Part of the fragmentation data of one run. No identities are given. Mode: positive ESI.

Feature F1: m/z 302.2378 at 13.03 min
# vs above 50% of base peak
212.2328
# s 15-50%
213.2357 298.3082 299.3113
# m 4-15%
121.0954 135.1105 151.1055 155.9908 163.1416 167.9888 184.0213 184.1647 186.0363 200.0085 200.0536 204.0828 214.0323 219.1715 219.2048 221.9822 235.0206 243.2047 245.0976 254.2447 255.1523 257.2649 282.2756 298.3420 299.1447 299.1825 299.2143 299.3497 300.2886 300.3197

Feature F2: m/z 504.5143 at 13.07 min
# vs above 50% of base peak
268.2970
# s 15-50%
266.2815 269.3005
# m 4-15%
239.2333 256.2603 504.5145
# w below 4%
267.2849

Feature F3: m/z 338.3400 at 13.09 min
# vs above 50% of base peak
121.0958 135.1113 149.1281 296.3283
# s 15-50%
109.0944 123.1103 125.0903 128.1009 131.0791 133.0952 136.1149 139.1064 142.1173 151.1062 151.1419 153.1222 163.1429 167.1378 177.1595 181.1534 183.1333 195.1707 198.1798 220.1274 226.2111 233.2231 240.2285 251.2331 261.2181 278.2441 279.2298 280.2620 297.3310 303.3014 336.2486 338.3406

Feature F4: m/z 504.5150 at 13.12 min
# vs above 50% of base peak
268.2971
# s 15-50%
266.2815 269.3006
# m 4-15%
239.2334 256.2605 267.2849 504.5147
# w below 4%
264.2660

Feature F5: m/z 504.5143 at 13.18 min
# vs above 50% of base peak
268.2970
# s 15-50%
266.2813 269.3005
# m 4-15%
239.2332 256.2604 267.2847 504.5144
# w below 4%
264.2657 394.4034 422.4352

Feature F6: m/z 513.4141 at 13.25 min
# vs above 50% of base peak
513.4138
# s 15-50%
509.5448
# m 4-15%
133.0808 177.1073 269.3005 270.3043 280.2610 283.1723 510.5497 511.3973
# w below 4%
155.1026 170.1118 221.1344 227.1967 239.1453 247.2017 256.2619 257.2649 258.2669 268.2977 271.3066 277.2137 278.2451 291.1108 327.1995 328.2029 341.3031 342.3065 347.1757 385.2913 403.2381 430.3222 510.4664 510.5042 511.4681 511.5563

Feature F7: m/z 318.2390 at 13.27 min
# vs above 50% of base peak
255.2290 315.1745 318.2386
# s 15-50%
155.9890 156.9932 157.9849 158.0048 160.0002 160.9836 170.0062 171.0137 171.9750 173.0036 183.9966 184.0222 185.0278 186.0364 188.0168 198.0152 198.0387 199.0457 212.0540 216.0491 226.0700 227.0771 240.0848 241.0927 256.2299 256.2599 264.0863 269.1224 283.1422 297.1578 302.2423 314.2837 316.1784

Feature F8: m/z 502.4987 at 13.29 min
# vs above 50% of base peak
268.2971
# s 15-50%
266.2815
# m 4-15%
239.2333 256.2605 264.2659 267.2850 269.3006
# w below 4%
394.4037

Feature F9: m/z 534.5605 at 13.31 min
# vs above 50% of base peak
296.3290 534.5620
# s 15-50%
531.3882
# m 4-15%
256.2608 268.2970 297.3316 363.7882 532.3911
# w below 4%
239.2336 278.2463 280.2616 282.2763 294.3119 296.2559 298.2713 298.3378 318.7903 381.8012 408.7881 426.7984 450.4680 531.4601 532.5466

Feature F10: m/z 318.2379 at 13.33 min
# vs above 50% of base peak
255.2280 318.2381
# s 15-50%
155.9899 157.0001 158.0051 158.9892 170.0053 183.9972 184.0227 185.0296 185.9926 199.0455 212.0282 212.0548 213.0603 224.0534 226.0451 283.1422 315.1762
# m 4-15%
171.0135 172.0213 177.0262 195.9969 198.0365 219.1689 227.0764 233.8512 240.0602 254.0799 255.1104 256.2305 256.2599 297.1565 298.2718 311.1755 315.2863

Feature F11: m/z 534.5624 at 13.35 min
# vs above 50% of base peak
296.3288 534.5616
# s 15-50%
531.3877
# m 4-15%
268.2969 297.3321 363.7883 532.3909
# w below 4%
177.1063 239.2338 256.2601 269.3006 278.2460 280.2606 282.2765 294.3136 296.2562 298.2720 298.3364 318.7892 381.7990 408.4200 408.7868 426.7981 531.3516 532.5459

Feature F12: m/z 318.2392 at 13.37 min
# vs above 50% of base peak
255.2283 315.1749 318.2376
# s 15-50%
155.9894 158.0055 160.0009 169.0131 170.0058 171.0130 172.0022 181.0466 183.9970 184.0207 185.0298 187.0211 198.0371 199.0453 200.0516 212.0538 219.1701 224.0546 226.0440 226.0689 226.2127 256.2330 256.2630 283.1384 294.1324 297.1581 298.2710 310.1799 316.2088
# m 4-15%
156.0042 156.9982 202.0310 212.0284

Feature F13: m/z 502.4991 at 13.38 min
# vs above 50% of base peak
268.2973
# s 15-50%
266.2816
# m 4-15%
239.2335 256.2607 264.2658 267.2850 269.3009
# w below 4%
380.3877 394.4037 408.4194 422.4355

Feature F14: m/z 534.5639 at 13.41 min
# vs above 50% of base peak
296.3290 534.5623
# s 15-50%
531.3878 532.3916
# m 4-15%
268.2979 297.3323
# w below 4%
239.2336 256.2608 266.2829 269.3010 278.2465 280.2612 282.2761 294.3139 296.2560 298.2724 298.3370 318.7902 363.7897 381.8000 408.7887 426.7989 532.5451

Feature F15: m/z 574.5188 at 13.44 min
# vs above 50% of base peak
528.5136 574.5184
# s 15-50%
133.0801 283.2600 291.2296 529.5159
# m 4-15%
165.0873 177.1072 195.1179 209.1121 247.2020 248.2062 283.1739 284.2655 292.2327 311.2923 371.2288 403.2345 530.5189 571.4192 571.4930 572.4697 572.4968
# w below 4%
161.0759 178.9977 205.1030 215.1249 221.1331 239.1461 261.2185 278.2469 279.2278 280.2609 318.2396 571.4589

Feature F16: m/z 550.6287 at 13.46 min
# vs above 50% of base peak
506.5307 550.6299
# s 15-50%
268.2973 507.5341
# m 4-15%
269.3007 508.5372
# w below 4%
239.2337 547.3772

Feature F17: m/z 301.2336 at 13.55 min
# vs above 50% of base peak
212.2329
# s 15-50%
256.2591 298.3074 298.3442 299.1800
# m 4-15%
121.0950 125.0911 139.1064 153.0157 155.1380 158.0046 168.1674 169.1158 183.9962 198.0123 212.0286 212.0539 213.2361 214.0467 214.0702 219.2057 226.0722 228.0471 235.2312 240.2283 242.0797 245.2230 252.0854 254.2442 255.1548 264.0261 280.2328 294.2763 298.2725 299.1456 299.3099

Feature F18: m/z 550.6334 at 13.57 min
# vs above 50% of base peak
550.6299
# s 15-50%
506.5311
# m 4-15%
268.2975 507.5334 547.3802
# w below 4%
151.1421 177.1086 239.2332 256.2615 264.2662 266.2808 267.2861 269.3019 270.2393 327.1983 371.2285 396.3837 429.3204 473.3488 504.5148 508.5387 532.4849 533.4898 533.9925 546.4083 547.3097 547.4928 548.3811

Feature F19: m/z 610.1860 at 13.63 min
# vs above 50% of base peak
355.0691
# s 15-50%
221.0810 266.9970 281.0493 318.2393 356.0698 357.0681
# m 4-15%
147.0603 177.1070 222.0817 239.0914 267.9978 268.9952 282.0500 285.0079 299.0603 300.0606 358.0682 400.9845 401.9857 415.0375 606.4288
# w below 4%
133.0801 223.0790 283.0482 283.2609 286.0076 301.0581 319.2445 326.9654 402.9833 416.0387 418.9955 578.4606 607.4262 607.5289

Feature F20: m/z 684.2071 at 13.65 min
# vs above 50% of base peak
221.0807 341.0172 355.0689 429.0884
# s 15-50%
133.0806 177.1067 207.0286 239.0913 281.0499 342.0171 343.0160 356.0694 359.0270 360.0286 430.0889 431.0880 561.3977 605.4244
# m 4-15%
205.1028 221.1349 222.0801 225.0400 266.9977 285.0071 357.0681 361.0231 400.9831 415.0394 551.3312 562.4048 606.4320 607.3944 680.4478 681.4258 681.5720 682.5731

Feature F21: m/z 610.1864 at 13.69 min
# vs above 50% of base peak
355.0690
# s 15-50%
221.0807 266.9970 281.0489 356.0699 357.0671
# m 4-15%
147.0602 222.0813 223.0780 239.0916 267.9964 282.0500 283.0471 285.0073 299.0598 318.2389 326.9641 358.0670 400.9846 401.9852 415.0364
# w below 4%
149.0394 207.0282 268.9947 300.0608 344.9744 402.9832 416.0377 417.0349 418.9956 489.0560 606.4304

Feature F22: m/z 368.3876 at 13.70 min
# vs above 50% of base peak
368.3880
# s 15-50%
256.2607
# m 4-15%
257.2645 283.2606 320.2542 324.3249
# w below 4%
176.1379 194.1118 200.1963 209.0790 214.2125 220.1264 244.1545 256.2918 258.2666 280.1512 319.2421 321.2577 325.3275

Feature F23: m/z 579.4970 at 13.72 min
# vs above 50% of base peak
579.4975
# s 15-50%
575.4149 576.4185
# m 4-15%
577.3774 577.4184
# w below 4%
122.0903 133.0795 177.1079 185.1500 199.1653 205.1024 225.2178 266.2823 268.2964 280.2600 281.2429 282.2742 283.2617 284.2629 287.0845 288.2520 290.2089 296.2582 298.3086 311.2944 371.2298 429.3168 507.5332 529.5097 534.5632 535.5666 575.2781 577.2814 577.4804 577.5422

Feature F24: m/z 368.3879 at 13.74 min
# vs above 50% of base peak
368.3876
# s 15-50%
256.2603 283.2608 320.2539 324.3240
# m 4-15%
194.1106 257.2643 321.2569 325.3272
# w below 4%
155.9899 156.9997 167.0321 176.1380 180.0947 200.1957 214.0684 220.1272 222.1058 231.0116 244.1532 266.9943 280.1498 282.0477 284.2646 309.1520 311.1653 311.2949 318.2390 319.2405 322.1939 322.2624 329.1724 337.1800 339.2000 365.2445 366.2608

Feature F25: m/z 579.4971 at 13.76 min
# vs above 50% of base peak
579.4977
# s 15-50%
575.4146 576.4184
# m 4-15%
177.1070 577.3776 577.4200
# w below 4%
124.0809 133.0809 171.1336 205.1028 221.1334 248.2070 263.2374 278.2454 280.2603 282.2769 283.2614 284.2643 285.2690 288.2516 298.3066 311.2906 327.1987 371.2276 534.5588 535.5640 575.5189 576.5134 576.5555 577.3405 577.4839

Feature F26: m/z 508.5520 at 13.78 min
# vs above 50% of base peak
268.2973 506.5305
# s 15-50%
269.3007 508.5447
# m 4-15%
239.2336 256.2606 266.2816 267.2848
# w below 4%
504.5153 505.5185

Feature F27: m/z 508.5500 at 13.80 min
# vs above 50% of base peak
268.2975 506.5306
# s 15-50%
269.3009 508.5447
# m 4-15%
239.2335 256.2608 266.2817 267.2851
# w below 4%
257.2640 504.5153 505.5185

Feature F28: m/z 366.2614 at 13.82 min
# vs above 50% of base peak
256.2604 320.2542 324.3242
# s 15-50%
244.1537 318.2387 321.2592 325.3284 364.2443
# m 4-15%
156.9730 173.0059 176.1389 181.0480 194.1114 200.9926 206.1102 210.1065 222.1437 236.1255 257.2647 280.1500 294.1654 319.2429 339.1971 362.1523 363.1970 364.2066 366.2589
# w below 4%
146.9675 156.0058 169.0107 184.0210 220.1287 222.1064 229.0568 331.1704 350.2854

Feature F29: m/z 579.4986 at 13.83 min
# vs above 50% of base peak
575.4144 579.4977
# s 15-50%
576.4178 577.4200
# m 4-15%
133.0797 283.2610 371.2270 534.5627 577.3751
# w below 4%
122.0909 124.0817 177.1073 205.1039 221.1342 232.0868 268.2947 284.2647 288.2509 298.3076 318.2372 327.2017 429.3190 460.3776 535.5630 576.4926 576.5530 576.5781 577.4930

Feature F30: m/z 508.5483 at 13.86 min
# vs above 50% of base peak
268.2972 506.5303
# s 15-50%
269.3005 508.5449
# m 4-15%
239.2334 256.2605 266.2816 267.2849 505.5179
# w below 4%
504.5147

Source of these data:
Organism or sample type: Aspergillus fumigatus
MS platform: impact II
Study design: Aspergillus fumigatus CBS144.89 was grown in three different media (AF6, YPD and EG:JM). The design compares metabolite profiles across media.
Strain: CBS144.89
Medium: YPD
Title: Aspergillus fumigatus CBS144.89 in different media
